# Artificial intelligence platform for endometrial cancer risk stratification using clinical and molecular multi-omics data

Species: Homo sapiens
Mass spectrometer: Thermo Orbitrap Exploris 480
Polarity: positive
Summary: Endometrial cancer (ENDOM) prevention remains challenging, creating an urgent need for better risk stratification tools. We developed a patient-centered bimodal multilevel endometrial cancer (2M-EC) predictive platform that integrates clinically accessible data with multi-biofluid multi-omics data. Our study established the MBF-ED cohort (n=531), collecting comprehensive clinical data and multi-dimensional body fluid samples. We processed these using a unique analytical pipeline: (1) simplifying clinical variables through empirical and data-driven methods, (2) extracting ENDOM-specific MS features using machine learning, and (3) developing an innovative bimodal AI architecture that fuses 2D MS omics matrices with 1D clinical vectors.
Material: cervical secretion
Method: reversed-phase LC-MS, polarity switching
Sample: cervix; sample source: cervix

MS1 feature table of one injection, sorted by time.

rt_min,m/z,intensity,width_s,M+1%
10.04,666.687,5.0e5,3,-
10.05,903.716,1.2e6,8,55
10.05,825.559,9.1e5,7,-
10.05,917.730,6.4e5,11,-
10.07,485.377,2.6e6,4,31
10.08,429.373,5.2e6,6,31
10.08,102.123,2.5e6,3,-
10.08,786.505,9.0e5,11,-
10.09,830.569,3.8e6,5,62
10.09,431.352,1.8e6,3,26
10.09,739.525,1.3e6,3,-
10.10,824.555,1.4e6,9,-
10.10,752.558,1.2e6,5,52
10.10,368.389,4.9e5,10,-
10.11,856.584,5.3e5,9,-
10.12,132.131,1.4e6,15,-
10.13,627.535,3.3e6,8,41
10.13,402.373,2.5e6,3,22
10.13,102.123,2.0e6,5,-
10.13,122.096,5.9e5,11,-
10.13,102.136,5.8e5,11,-
10.15,593.597,6.3e5,7,-
10.18,386.309,4.7e6,3,35
10.18,87.401,2.7e6,8,-
10.18,88.115,5.0e5,5,-
10.19,366.373,4.7e6,3,27
10.20,754.538,1.9e6,5,43
10.20,421.401,8.7e5,5,-
10.22,340.357,2.3e6,3,36
10.22,764.523,1.4e6,4,46
10.22,792.552,7.0e5,5,-
10.23,328.303,3.4e6,3,21
10.23,73.076,1.7e6,42,-
10.23,74.097,1.6e6,23,-
10.23,143.154,6.3e5,64,-
10.23,311.277,5.3e5,3,-
10.24,507.438,3.2e6,3,27
10.24,719.570,1.1e6,8,40
10.24,772.528,9.6e5,3,53
10.24,926.269,6.1e5,3,-
